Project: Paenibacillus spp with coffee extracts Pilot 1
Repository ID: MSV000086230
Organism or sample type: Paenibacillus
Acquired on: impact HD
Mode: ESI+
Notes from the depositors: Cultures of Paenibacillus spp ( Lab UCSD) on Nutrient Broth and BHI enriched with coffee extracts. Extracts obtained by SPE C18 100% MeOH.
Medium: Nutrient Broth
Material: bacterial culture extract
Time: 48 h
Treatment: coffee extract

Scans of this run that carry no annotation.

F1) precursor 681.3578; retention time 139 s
#m/z (Th)	I
70.0317	0.10
127.0610	0.09
129.0772	0.05
155.0591	0.14
171.0555	0.09
183.1293	0.10
211.0902	0.04
211.1264	0.06
226.1019	0.12
244.1140	0.08
261.1089	0.04
268.1159	0.17
286.1637	0.19
325.1404	0.03
339.1567	0.05
341.1728	0.09
343.1877	0.05
353.2093	0.10
378.1699	0.03
381.2046	0.08
396.1804	0.09
414.1930	0.03
450.2662	0.05
456.2403	0.30
457.2425	0.07
478.2625	0.05
511.2476	0.06
553.2961	1.00
554.2990	0.33
555.3013	0.07
606.3232	0.09
607.3269	0.03
610.3177	0.05
678.3562	0.15
679.3654	0.09
681.3585	0.30

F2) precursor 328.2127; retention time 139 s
#m/z (Th)	I
70.0316	0.67
71.0344	0.03
72.0477	0.11
84.0131	0.03
84.0496	0.17
86.0287	0.03
86.0654	0.15
91.0238	0.03
98.0305	0.03
103.0258	0.02
110.0434	0.19
112.0594	0.05
115.0599	0.03
119.0222	0.04
120.0542	0.17
127.0618	0.04
129.0767	0.19
130.0612	0.04
132.0758	0.04
136.0517	0.10
141.0776	0.03
143.0937	0.03
147.0894	0.03
155.0583	0.03
156.0540	0.05
157.0860	0.03
167.0676	0.03
169.1122	0.41
170.1135	0.03
175.0981	0.04
183.1293	0.09
195.0633	0.03
197.1088	0.06
229.1383	1.00
230.1414	0.12
231.1514	0.04

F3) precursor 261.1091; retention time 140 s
#m/z (Th)	I
68.0160	0.05
70.0320	0.02
84.0501	0.03
86.0290	0.11
86.0651	0.02
91.0238	0.06
93.0404	0.02
98.9464	0.03
103.0256	0.13
104.0284	0.01
110.0435	0.03
114.0275	0.03
116.0428	0.01
120.0543	1.00
121.0573	0.07
129.0766	0.02
131.0256	0.01
146.0363	0.02
148.0531	0.02
152.0350	0.02
153.0434	0.01
158.0740	0.03
160.0897	0.15
161.0930	0.01
168.0605	0.01
169.0391	0.02
170.0473	0.28
170.0750	0.13
171.0508	0.02
171.0786	0.01
187.1033	0.13
195.1305	0.02
197.0887	0.01
215.1005	0.06
233.1111	0.02
261.1086	0.03

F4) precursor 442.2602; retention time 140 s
#m/z (Th)	I
70.0317	0.26
72.0481	0.03
84.0495	0.05
86.0293	0.03
86.0654	0.14
110.0436	0.09
115.0597	0.02
120.0544	0.07
127.0610	0.53
128.0644	0.04
129.0769	0.15
136.0514	0.05
141.0779	0.02
143.0576	0.03
143.0940	0.04
155.0589	0.99
156.0605	0.11
169.1124	1.00
170.1150	0.11
171.0550	0.04
171.0910	0.07
175.0883	0.13
183.1288	0.03
197.1098	0.28
198.1121	0.05
201.1040	0.03
226.1386	0.27
227.1413	0.04
254.1351	0.25
255.1373	0.05
268.1519	0.07
272.1469	0.45
273.1497	0.08
329.1718	0.22
330.1742	0.05
339.2291	0.08

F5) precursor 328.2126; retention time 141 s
#m/z (Th)	I
70.0317	0.75
71.0344	0.04
72.0479	0.12
84.0135	0.06
84.0495	0.30
86.0652	0.22
98.0310	0.05
103.0259	0.05
110.0433	0.32
112.0593	0.07
115.0599	0.04
116.0433	0.04
120.0543	0.29
127.0611	0.08
129.0768	0.32
130.0394	0.04
130.0622	0.06
130.0766	0.05
132.0559	0.05
136.0515	0.12
140.0585	0.03
155.0593	0.06
156.0549	0.07
157.0831	0.04
159.0691	0.04
167.0693	0.03
169.1124	0.37
170.1151	0.05
175.0983	0.07
183.1296	0.11
185.0814	0.04
197.1096	0.06
215.1211	0.18
229.1384	1.00
230.1422	0.10
231.1514	0.04

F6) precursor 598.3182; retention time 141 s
#m/z (Th)	I
70.0317	0.50
84.0493	0.25
86.0293	0.16
86.0659	0.37
110.0432	0.39
115.0598	0.14
120.0546	0.30
127.0610	0.69
129.0767	0.90
136.0509	0.28
143.0580	0.19
143.0944	0.16
147.0532	0.14
155.0591	1.00
156.0565	0.28
169.0765	0.17
169.1132	0.22
171.0558	0.48
175.0978	0.19
183.1288	0.31
185.0734	0.14
187.0525	0.13
187.0882	0.24
189.0675	0.26
197.1098	0.14
211.1269	0.19
226.1023	0.24
226.1385	0.14
238.1040	0.16
244.1134	0.52
261.1099	0.31
268.1159	0.17
268.1514	0.15
286.1633	0.28
343.1866	0.14
598.3227	0.36

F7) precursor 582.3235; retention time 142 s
#m/z (Th)	I
70.0316	0.11
127.0611	0.47
128.0642	0.03
129.0769	0.06
155.0590	1.00
156.0610	0.10
169.1124	0.31
170.1156	0.04
175.0877	0.06
181.1135	0.05
183.1293	0.03
197.1096	0.19
198.1120	0.03
209.1109	0.05
212.0856	0.06
226.1387	0.24
227.1410	0.04
236.1240	0.13
254.1355	0.39
255.1380	0.06
272.1473	0.44
273.1503	0.08
283.1636	0.05
308.1856	0.04
311.1602	0.17
312.1623	0.04
329.1718	0.37
330.1747	0.08
365.2095	0.04
380.2217	0.04
408.2170	0.04
479.2934	0.08
507.2892	0.12
508.2918	0.04
525.3007	0.03
582.3228	0.31

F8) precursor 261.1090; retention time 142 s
#m/z (Th)	I
68.0156	0.03
70.0314	0.02
84.0501	0.03
86.0291	0.19
86.0660	0.03
91.0241	0.03
98.0174	0.02
98.9459	0.02
103.0258	0.12
105.0412	0.01
110.0436	0.04
114.0277	0.11
120.0544	1.00
121.0578	0.07
126.0172	0.02
129.0769	0.01
131.0240	0.03
141.0423	0.02
146.0361	0.01
148.0535	0.02
151.0276	0.02
152.0354	0.02
153.0434	0.03
156.0546	0.01
158.0110	0.02
160.0900	0.05
169.0399	0.05
170.0474	0.67
170.0748	0.12
171.0497	0.05
171.0778	0.02
187.1032	0.06
188.0890	0.02
215.1012	0.03
233.1130	0.04
261.1095	0.10

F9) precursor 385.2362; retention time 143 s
#m/z (Th)	I
70.0318	0.19
71.0350	0.01
72.0475	0.01
84.0129	0.01
84.0496	0.05
86.0295	0.02
86.0655	0.09
102.0256	0.01
110.0433	0.08
112.0588	0.01
115.0594	0.01
116.0436	0.05
120.0542	0.05
127.0610	1.00
128.0638	0.06
129.0765	0.07
130.0618	0.01
136.0513	0.03
141.0781	0.01
143.0573	0.01
143.0936	0.02
155.0590	0.84
156.0605	0.08
169.1119	0.02
175.0971	0.02
183.1293	0.08
184.1319	0.01
185.1450	0.01
211.1265	0.02
215.1217	0.03
231.1539	0.01
235.1024	0.01
240.1542	0.04
268.1514	0.03
272.1487	0.01

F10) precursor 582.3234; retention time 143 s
#m/z (Th)	I
70.0317	0.11
127.0611	0.51
128.0638	0.04
129.0764	0.06
155.0590	1.00
156.0617	0.09
169.1124	0.32
170.1152	0.03
175.0880	0.07
181.1137	0.05
197.1096	0.19
198.1111	0.03
209.1110	0.05
212.0855	0.06
226.1021	0.03
226.1385	0.23
227.1420	0.03
236.1235	0.12
254.1353	0.35
255.1376	0.06
272.1470	0.39
273.1501	0.07
283.1638	0.05
308.1862	0.04
311.1602	0.14
312.1609	0.03
329.1718	0.33
330.1748	0.07
365.2101	0.04
380.2204	0.03
408.2168	0.04
479.2930	0.08
507.2884	0.10
508.2916	0.04
525.3007	0.03
582.3228	0.27

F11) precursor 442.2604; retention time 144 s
#m/z (Th)	I
70.0317	0.33
72.0477	0.04
84.0495	0.08
86.0288	0.03
86.0657	0.13
110.0436	0.08
120.0545	0.07
127.0610	0.52
128.0636	0.04
129.0768	0.14
136.0510	0.04
143.0939	0.06
147.0896	0.03
155.0589	0.86
156.0607	0.10
169.1123	1.00
170.1152	0.13
171.0550	0.03
171.0919	0.09
175.0874	0.13
183.1295	0.13
197.1097	0.31
198.1124	0.04
211.1266	0.04
226.1389	0.24
227.1416	0.04
244.1499	0.03
254.1348	0.18
255.1368	0.03
268.1516	0.09
272.1472	0.38
273.1507	0.07
286.1638	0.03
329.1726	0.14
330.1768	0.03
339.2289	0.08

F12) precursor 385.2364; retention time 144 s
#m/z (Th)	I
70.0318	0.19
72.0472	0.02
84.0131	0.01
84.0494	0.05
86.0297	0.01
86.0654	0.09
110.0436	0.07
112.0589	0.02
115.0595	0.01
116.0436	0.05
120.0543	0.07
127.0610	1.00
128.0641	0.08
129.0768	0.10
130.0629	0.01
136.0512	0.04
141.0791	0.01
143.0583	0.01
143.0941	0.02
147.0891	0.01
155.0587	0.84
156.0608	0.07
169.1118	0.03
171.0558	0.01
173.1076	0.01
175.0978	0.02
183.1295	0.09
184.1319	0.01
201.1035	0.01
211.1279	0.02
215.1212	0.05
226.1035	0.01
229.1396	0.02
240.1550	0.04
268.1510	0.03
272.1460	0.02

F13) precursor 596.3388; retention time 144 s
#m/z (Th)	I
70.0317	0.22
110.0433	0.07
127.0610	0.71
129.0767	0.14
155.0589	1.00
156.0596	0.11
169.1124	0.47
171.0553	0.07
183.1296	0.19
187.0883	0.29
197.1097	0.09
211.1267	0.14
212.0855	0.09
226.1386	0.18
234.1079	0.09
244.1141	0.36
252.1197	0.17
254.1355	0.33
268.1516	0.06
286.1639	0.29
309.1440	0.14
311.1591	0.12
325.2130	0.25
337.2144	0.12
343.1881	0.09
353.2089	0.11
365.2104	0.08
382.2368	0.14
410.2332	0.17
440.2449	0.47
441.2468	0.13
497.2682	0.08
519.2890	0.12
537.3007	0.17
594.3228	0.33
596.3369	0.21

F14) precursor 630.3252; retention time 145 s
#m/z (Th)	I
70.0318	0.06
120.0547	0.04
129.0771	0.09
130.0246	0.04
147.0531	0.20
155.0591	0.03
156.0551	0.04
169.1124	0.04
183.1291	0.05
197.1100	0.07
211.1269	0.04
217.1022	0.09
222.1068	0.04
227.0884	0.08
229.1387	0.05
240.1190	0.08
244.1141	1.00
245.1169	0.17
255.0945	0.04
266.1005	0.03
272.1224	0.05
294.1689	0.03
312.1809	0.07
318.1549	0.05
337.1777	0.03
351.1940	0.04
359.1985	0.03
369.1845	0.09
387.1957	0.08
391.1907	0.10
411.2537	0.07
484.2520	0.03
518.2367	0.03
614.2963	0.04
627.3690	0.05
630.3240	0.20

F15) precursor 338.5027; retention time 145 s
#m/z (Th)	I
70.0317	0.29
72.0477	0.08
84.0134	0.07
84.0497	0.24
86.0656	0.13
102.0257	0.05
110.0436	1.00
111.0463	0.07
115.0592	0.07
116.0440	0.05
120.0544	0.53
129.0767	0.37
130.0248	0.05
130.0611	0.20
139.0982	0.06
143.0941	0.25
147.0529	0.06
147.0891	0.32
155.0698	0.09
159.0690	0.10
166.0653	0.06
184.0884	0.06
217.1161	0.17
226.1064	0.17
226.1383	0.12
231.1073	0.07
240.1137	0.08
244.1148	0.09
244.1503	0.60
245.1140	0.07
245.1534	0.07
248.1357	0.08
249.1186	0.06
266.1472	0.13
274.1394	0.06
313.1755	0.10

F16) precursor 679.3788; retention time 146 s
#m/z (Th)	I
70.0318	0.05
86.0656	0.04
101.0419	0.05
110.0436	0.03
120.0538	0.03
127.0607	0.05
129.0772	0.05
147.0531	0.07
155.0593	0.07
171.0556	0.04
181.0776	0.03
183.1292	0.06
189.0673	0.03
195.0936	0.03
198.1055	0.04
208.0909	0.03
209.0754	0.03
211.1265	0.05
226.1023	0.12
227.0866	0.03
244.1140	0.52
245.1175	0.09
286.1288	0.02
321.1809	0.06
324.1461	0.03
339.1932	0.06
341.1724	1.00
342.1747	0.18
343.1774	0.02
436.2494	0.06
451.2251	0.04
469.2364	0.03
566.2891	0.02
676.3403	0.03
677.3271	0.04
679.3776	0.28

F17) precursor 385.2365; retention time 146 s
#m/z (Th)	I
70.0317	0.29
72.0469	0.03
84.0131	0.04
84.0495	0.11
86.0655	0.19
102.0268	0.02
110.0438	0.17
112.0593	0.03
115.0592	0.03
116.0430	0.04
120.0545	0.27
121.0578	0.02
127.0610	1.00
128.0645	0.07
129.0766	0.17
136.0508	0.10
143.0945	0.07
155.0589	0.98
156.0599	0.10
165.0325	0.02
169.1124	0.08
171.0917	0.03
173.0703	0.03
173.1092	0.03
175.0977	0.04
177.0821	0.05
183.1296	0.07
215.1217	0.50
216.1244	0.07
226.1011	0.02
226.1382	0.04
229.1372	0.03
240.1547	0.03
255.1237	0.02
268.1513	0.02
272.1472	0.09

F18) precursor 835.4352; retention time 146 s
#m/z (Th)	I
70.0315	0.02
127.0609	0.07
155.0591	0.13
183.1294	0.03
212.0856	0.02
226.1019	0.02
240.1550	0.01
244.1141	0.08
250.1402	0.03
268.1154	0.05
268.1515	0.02
286.1272	0.04
297.1800	0.02
301.1390	0.02
325.1402	0.04
325.1763	0.04
339.1566	0.02
394.2373	0.06
414.1920	0.14
415.1963	0.03
422.2341	0.08
423.2359	0.02
493.2372	0.04
511.2480	0.51
512.2513	0.12
513.2527	0.02
535.2842	0.03
550.2933	0.03
553.2955	0.03
568.2708	0.25
569.2731	0.07
570.2770	0.01
592.3079	0.06
593.3093	0.02
760.4017	0.03
835.4339	1.00

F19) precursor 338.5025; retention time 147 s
#m/z (Th)	I
70.0318	0.28
72.0474	0.07
84.0132	0.06
84.0494	0.27
86.0652	0.11
110.0436	1.00
111.0467	0.07
115.0596	0.05
116.0434	0.05
120.0544	0.50
129.0767	0.37
130.0609	0.21
139.0990	0.06
143.0940	0.20
147.0894	0.33
155.0691	0.08
159.0692	0.11
166.0652	0.06
168.0922	0.05
170.0386	0.06
182.0908	0.05
184.0877	0.06
203.0989	0.05
217.1158	0.18
226.1082	0.08
226.1382	0.13
231.1073	0.07
240.1143	0.08
244.1503	0.56
245.1128	0.05
245.1528	0.08
248.1357	0.08
249.1193	0.06
266.1467	0.13
274.1392	0.06
313.1756	0.09

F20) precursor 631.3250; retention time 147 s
#m/z (Th)	I
70.0318	0.07
86.0654	0.03
120.0543	0.06
127.0607	0.04
129.0768	0.11
130.0247	0.04
147.0531	0.20
155.0585	0.06
169.1120	0.05
183.1041	0.04
183.1289	0.06
197.1090	0.07
198.1105	0.04
211.1266	0.05
213.0704	0.03
217.1018	0.10
218.1045	0.04
222.1074	0.04
227.0907	0.10
229.1383	0.12
240.1189	0.09
244.1140	1.00
245.1159	0.13
255.0943	0.09
272.1213	0.10
312.1802	0.06
313.1837	0.05
337.1773	0.04
369.1828	0.08
387.1952	0.08
391.1901	0.09
412.2564	0.07
518.2370	0.07
614.2968	0.07
628.3720	0.06
631.3231	0.54

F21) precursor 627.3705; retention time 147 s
#m/z (Th)	I
70.0317	0.14
86.0653	0.08
120.0541	0.08
127.0609	0.15
129.0768	0.16
147.0531	0.18
155.0590	0.18
169.1123	0.18
171.0553	0.07
183.1292	0.20
197.1098	0.32
199.0890	0.08
211.1264	0.21
217.1012	0.47
227.0907	0.09
229.1382	0.10
240.1188	0.09
244.1140	1.00
245.1161	0.12
255.0945	0.07
272.1224	0.09
292.1898	0.08
294.1689	0.13
310.2009	0.09
312.1810	0.33
313.1834	0.07
318.1547	0.23
369.1842	0.09
387.1951	0.07
391.1903	0.10
393.2428	0.08
411.2532	0.36
412.2555	0.12
518.2358	0.07
528.3000	0.08
627.3689	0.24

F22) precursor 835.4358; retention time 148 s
#m/z (Th)	I
70.0317	0.02
127.0610	0.07
155.0589	0.14
183.1295	0.03
212.0857	0.02
244.1141	0.08
250.1401	0.03
268.1158	0.06
283.1276	0.02
301.1387	0.02
325.1406	0.05
325.1762	0.04
339.1570	0.02
380.1849	0.03
394.2379	0.07
414.1919	0.15
415.1949	0.03
422.2334	0.08
423.2361	0.02
454.2249	0.03
456.2408	0.03
493.2369	0.04
511.2480	0.53
512.2513	0.13
513.2536	0.03
535.2843	0.03
550.2605	0.03
553.2961	0.10
554.2995	0.03
568.2709	0.25
569.2734	0.07
592.3077	0.07
593.3102	0.02
610.3198	0.03
760.4012	0.04
835.4343	1.00

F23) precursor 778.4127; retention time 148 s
#m/z (Th)	I
70.0317	0.03
127.0612	0.14
129.0766	0.03
155.0589	0.27
156.0604	0.02
171.0551	0.03
183.1294	0.04
187.0880	0.13
212.0854	0.04
240.1555	0.03
244.1139	0.07
250.1403	0.05
268.1161	0.09
268.1524	0.03
297.1797	0.03
309.1440	0.02
325.1402	0.10
325.1763	0.07
341.1728	0.04
357.1684	0.24
358.1713	0.05
394.2378	0.12
395.2413	0.02
422.2335	0.13
423.2368	0.03
454.2249	0.84
455.2281	0.20
456.2307	0.03
493.2362	0.03
511.2477	0.39
512.2502	0.11
513.2523	0.02
535.2849	0.04
592.3077	0.10
593.3098	0.04
778.4119	1.00

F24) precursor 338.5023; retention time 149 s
#m/z (Th)	I
70.0316	0.26
72.0474	0.05
84.0130	0.06
84.0495	0.28
86.0652	0.10
110.0436	1.00
111.0465	0.06
115.0594	0.05
116.0442	0.05
120.0543	0.38
129.0767	0.44
130.0611	0.20
139.0980	0.07
143.0938	0.10
147.0893	0.32
155.0682	0.09
156.0548	0.05
159.0690	0.08
168.0918	0.06
175.0971	0.05
184.0889	0.05
188.0511	0.06
203.0995	0.05
217.1155	0.17
226.1098	0.11
226.1393	0.10
231.1072	0.06
240.1146	0.07
244.1499	0.56
245.1145	0.05
245.1537	0.07
248.1351	0.08
249.1192	0.06
266.1476	0.13
296.1475	0.05
313.1763	0.08

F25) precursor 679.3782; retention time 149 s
#m/z (Th)	I
70.0315	0.18
86.0654	0.09
127.0611	0.33
129.0768	0.14
141.0778	0.09
155.0590	0.60
156.0573	0.09
169.0755	0.16
171.0552	0.11
183.1295	0.36
187.0884	0.40
211.1270	0.10
226.1022	0.59
240.1552	0.19
244.1137	0.60
245.1012	0.13
268.1519	0.18
311.1956	0.13
323.1612	0.18
325.1771	0.15
339.1919	0.09
341.1726	0.10
342.1568	0.25
357.2041	0.09
408.2539	0.46
409.2566	0.12
436.2491	0.39
437.2522	0.12
454.2599	0.25
465.2778	0.20
493.2721	0.40
494.2773	0.11
497.2676	0.10
511.2836	0.26
512.2858	0.09
679.3771	1.00

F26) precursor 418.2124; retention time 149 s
#m/z (Th)	I
70.0315	0.79
84.0496	0.37
86.0289	0.14
86.0654	0.84
110.0433	0.47
116.0439	0.28
120.0543	0.61
127.0607	0.85
129.0766	0.96
136.0512	0.37
141.0783	0.18
143.0939	0.22
147.0896	0.14
155.0586	1.00
156.0566	0.20
157.1107	0.26
159.0687	0.13
159.0901	0.24
169.1118	0.19
171.0545	0.24
175.0983	0.16
183.1287	0.30
197.1101	0.15
201.1048	0.30
207.0944	0.49
211.1265	0.70
226.1019	0.16
226.1385	0.18
227.0871	0.13
228.0831	0.15
229.1378	0.61
230.1405	0.20
244.1136	0.19
247.0966	0.24
268.1159	0.26
325.1402	0.18

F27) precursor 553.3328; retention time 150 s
#m/z (Th)	I
70.0317	0.07
72.0476	0.01
86.0655	0.02
98.0308	0.01
126.0293	0.02
129.0768	0.01
130.0247	0.05
147.0532	0.25
148.0563	0.02
155.0591	0.02
169.1124	0.04
183.1294	0.18
184.1326	0.02
197.1100	0.03
211.1266	0.26
212.1297	0.04
227.0863	0.07
244.1141	1.00
245.1171	0.15
246.1193	0.01
247.0959	0.01
292.1902	0.03
310.2014	0.04
343.1882	0.03
407.2593	0.01
440.2441	0.02
553.3326	0.08

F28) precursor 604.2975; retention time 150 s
#m/z (Th)	I
70.0317	0.24
110.0434	0.06
116.0437	0.21
127.0609	0.07
129.0771	0.12
136.0512	0.58
137.0539	0.06
155.0588	0.11
169.1123	0.71
170.1154	0.08
171.0556	0.08
183.1293	0.08
197.1099	0.70
198.1125	0.09
201.1052	0.10
227.0865	0.87
228.0893	0.11
229.1016	0.16
233.1124	0.75
234.1160	0.12
244.1143	0.08
245.0986	0.12
261.1092	1.00
262.1126	0.19
298.1638	0.07
326.1609	0.90
327.1643	0.19
342.1715	0.17
360.1832	0.38
361.1861	0.11
441.2289	0.24
442.2315	0.07
461.2349	0.17
489.2307	0.72
490.2331	0.25
604.2972	0.40

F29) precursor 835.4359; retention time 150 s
#m/z (Th)	I
127.0612	0.10
129.0769	0.04
155.0591	0.19
171.0555	0.03
183.1296	0.04
212.0855	0.03
226.1025	0.04
244.1144	0.18
268.1161	0.07
283.1263	0.03
286.1284	0.03
325.1406	0.06
325.1760	0.05
341.1732	0.04
380.1842	0.04
394.2382	0.06
414.1922	0.15
422.2339	0.07
454.2242	0.04
456.2401	0.04
493.2368	0.06
511.2486	0.54
512.2504	0.11
513.2567	0.03
535.2833	0.05
550.2611	0.05
553.2959	0.16
554.3002	0.05
568.2715	0.23
569.2748	0.06
592.3080	0.08
610.3181	0.04
760.4011	0.05
832.4044	0.04
833.4051	0.04
835.4347	1.00

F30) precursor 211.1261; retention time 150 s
#m/z (Th)	I
70.0318	0.33
71.0352	0.02
80.0175	0.01
82.0333	0.01
86.0656	0.21
87.0684	0.01
97.0356	0.01
98.0307	0.18
109.0601	0.02
110.0401	0.02
111.9995	0.04
113.0446	0.02
114.0642	0.10
125.0454	0.02
126.0164	0.01
126.0530	0.04
126.1023	0.01
127.0612	0.05
137.0464	0.05
138.1033	0.47
139.1069	0.02
153.0428	0.17
154.0509	1.00
155.0564	0.08
155.1318	0.14
156.1342	0.01
166.1015	0.03
167.1328	0.01
183.1290	0.27
184.1322	0.02
185.0511	0.01
194.0984	0.03
209.1105	0.01
211.1262	0.31

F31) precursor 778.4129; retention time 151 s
#m/z (Th)	I
70.0316	0.09
110.0430	0.06
127.0610	0.33
129.0770	0.17
155.0591	0.45
156.0561	0.07
171.0553	0.14
173.0713	0.09
183.1294	0.12
187.0882	0.19
189.0677	0.08
211.1266	0.07
226.1014	0.11
229.1383	0.08
244.1138	0.50
245.1159	0.06
268.1159	0.17
268.1504	0.08
286.1271	0.11
297.1805	0.06
325.1392	0.17
325.1766	0.08
341.1727	0.31
342.1748	0.06
357.1688	0.32
358.1708	0.06
394.2384	0.11
422.2350	0.13
454.2249	0.88
455.2281	0.20
511.2490	0.48
512.2520	0.15
592.3066	0.10
775.3859	0.09
776.3967	0.10
778.4116	1.00

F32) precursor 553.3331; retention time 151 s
#m/z (Th)	I
70.0318	0.08
72.0479	0.01
86.0657	0.03
98.0307	0.01
126.0295	0.02
127.0612	0.01
129.0771	0.01
130.0248	0.05
147.0532	0.26
148.0562	0.02
155.0593	0.02
169.1124	0.05
183.1294	0.19
184.1328	0.02
197.1100	0.04
211.1267	0.27
212.1299	0.04
226.1026	0.01
227.0866	0.07
228.0892	0.01
244.1142	1.00
245.1171	0.15
246.1194	0.02
247.0966	0.02
292.1898	0.03
310.2011	0.04
343.1885	0.03
407.2586	0.01
440.2450	0.02
553.3328	0.07

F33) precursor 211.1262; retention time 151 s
#m/z (Th)	I
70.0319	0.29
71.0354	0.02
86.0656	0.19
87.0685	0.01
97.0362	0.01
98.0307	0.20
99.0627	0.01
109.0608	0.02
110.0354	0.01
111.9993	0.04
113.0430	0.02
114.0279	0.01
114.0643	0.10
125.0450	0.02
126.0174	0.02
126.0526	0.05
126.1021	0.02
127.0609	0.05
137.0471	0.05
138.1035	0.46
139.1060	0.03
153.0433	0.15
154.0510	1.00
155.0550	0.08
155.1316	0.16
156.1324	0.01
166.1021	0.02
167.1331	0.01
183.1292	0.27
184.1317	0.01
194.0991	0.04
209.1105	0.02
211.1270	0.34

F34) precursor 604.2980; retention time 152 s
#m/z (Th)	I
70.0318	0.33
84.0496	0.14
86.0658	0.23
110.0437	0.17
116.0436	0.22
120.0542	0.20
127.0612	0.21
129.0771	0.40
136.0513	0.72
155.0589	0.29
156.0551	0.12
169.1124	0.81
171.0555	0.23
183.1295	0.22
189.0676	0.16
197.1098	0.75
201.1050	0.16
211.1274	0.13
227.0868	0.91
228.0887	0.12
229.1015	0.18
233.1128	0.79
234.1149	0.13
244.1145	0.22
245.0972	0.12
261.1097	1.00
262.1126	0.18
326.1611	0.86
327.1633	0.19
342.1732	0.19
360.1830	0.36
441.2294	0.24
461.2360	0.16
489.2308	0.68
490.2338	0.23
604.2958	0.35

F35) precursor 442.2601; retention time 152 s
#m/z (Th)	I
70.0318	0.29
84.0132	0.33
84.0497	0.20
86.0655	0.53
102.0263	0.32
110.0436	0.85
116.0437	0.28
120.0540	0.19
127.0609	0.29
129.0768	0.81
140.0465	0.35
155.0591	0.34
156.0549	0.20
157.0747	0.13
166.0396	0.11
168.0443	0.12
173.0710	1.00
174.0744	0.12
176.0974	0.15
181.0408	0.30
183.1292	0.13
185.0724	0.16
186.1042	0.23
197.1099	0.14
199.0530	0.22
203.0844	0.41
215.1215	0.11
217.0647	0.43
226.1023	0.17
227.0502	0.23
229.1382	0.11
235.1026	0.33
244.1136	0.16
245.0618	0.37
251.1362	0.11
253.1150	0.17

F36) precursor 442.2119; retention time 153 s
#m/z (Th)	I
70.0318	0.22
84.0132	0.21
84.0494	0.11
86.0656	0.46
102.0263	0.25
110.0435	0.59
116.0438	0.33
120.0545	0.17
127.0611	0.18
129.0771	0.58
140.0467	0.26
155.0590	0.27
156.0548	0.17
157.0750	0.15
168.0441	0.11
173.0713	1.00
181.0409	0.20
183.1295	0.14
185.0725	0.14
186.1042	0.31
197.1098	0.12
199.0531	0.17
203.0843	0.44
211.1262	0.12
214.1016	0.17
215.1211	0.11
217.0650	0.35
226.1028	0.10
227.0501	0.16
229.1387	0.10
231.0820	0.10
235.1023	0.26
244.1141	0.11
245.0617	0.39
251.1348	0.10
253.1149	0.19

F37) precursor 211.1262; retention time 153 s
#m/z (Th)	I
69.0360	0.01
70.0318	0.44
71.0350	0.02
72.0116	0.03
82.0333	0.02
84.0495	0.02
86.0654	0.19
87.0684	0.01
98.0306	0.19
99.0637	0.01
109.0502	0.01
110.0338	0.05
111.9992	0.04
113.0428	0.02
114.0642	0.17
125.0458	0.02
126.0531	0.04
126.1028	0.02
127.0613	0.05
136.0774	0.01
137.0463	0.06
137.0838	0.02
138.1034	0.54
139.1073	0.03
153.0431	0.16
154.0508	1.00
155.0565	0.09
155.1313	0.18
156.0557	0.01
166.1012	0.06
167.1318	0.02
183.1293	0.29
184.1314	0.02
193.1137	0.01
194.0984	0.05
211.1260	0.39

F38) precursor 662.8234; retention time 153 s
#m/z (Th)	I
70.0318	0.18
86.0656	0.26
110.0436	0.46
116.0437	0.26
127.0611	0.16
129.0770	0.30
140.0470	0.17
155.0589	0.29
156.0553	0.18
168.0447	0.12
169.1124	0.15
171.0559	0.15
185.0729	0.16
189.0675	0.14
197.1098	0.16
203.0844	0.88
217.0648	0.11
226.1027	0.12
227.0873	0.16
231.0820	0.54
235.1029	0.22
244.1146	0.25
245.0613	0.31
253.1158	0.29
326.1606	0.28
328.1761	0.12
346.1156	0.38
441.2281	0.17
475.1639	0.21
547.7744	0.13
591.2914	0.12
605.2911	0.27
605.7900	0.17
659.3257	0.14
660.3320	0.27
662.8220	1.00

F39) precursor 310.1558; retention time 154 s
#m/z (Th)	I
70.0318	0.43
84.0134	0.04
84.0495	0.29
86.0655	0.09
100.0469	0.04
101.0786	0.05
104.0246	0.28
110.0437	0.16
112.0577	0.05
115.0588	0.04
120.0544	0.47
121.0569	0.04
129.0768	0.54
130.0396	0.04
130.0612	0.27
136.0517	0.06
147.0894	0.51
148.0935	0.04
156.0552	0.06
159.0696	0.05
175.0982	0.08
181.1122	0.04
211.1281	0.05
217.1166	0.41
218.1187	0.09
219.0736	0.05
226.1390	0.15
244.1502	1.00
245.1143	0.13
245.1528	0.12
247.0736	0.09
262.0813	0.06
264.1001	0.04
290.0801	0.04
300.1584	0.09
308.0928	0.19

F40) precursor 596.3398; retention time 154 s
#m/z (Th)	I
70.0317	0.08
86.0657	0.04
127.0611	0.46
128.0639	0.03
155.0591	1.00
156.0618	0.10
169.1124	0.22
175.0875	0.06
181.1137	0.03
183.1293	0.10
197.1099	0.18
209.1111	0.04
212.0855	0.06
226.1388	0.17
240.1555	0.07
250.1403	0.11
254.1355	0.28
255.1376	0.05
268.1523	0.08
272.1472	0.45
273.1500	0.08
297.1808	0.05
322.2022	0.03
325.1768	0.13
326.1797	0.03
329.1719	0.39
330.1743	0.08
379.2262	0.04
394.2377	0.03
422.2332	0.03
493.3097	0.08
494.3131	0.03
521.3051	0.11
522.3085	0.04
539.3165	0.04
596.3392	0.33
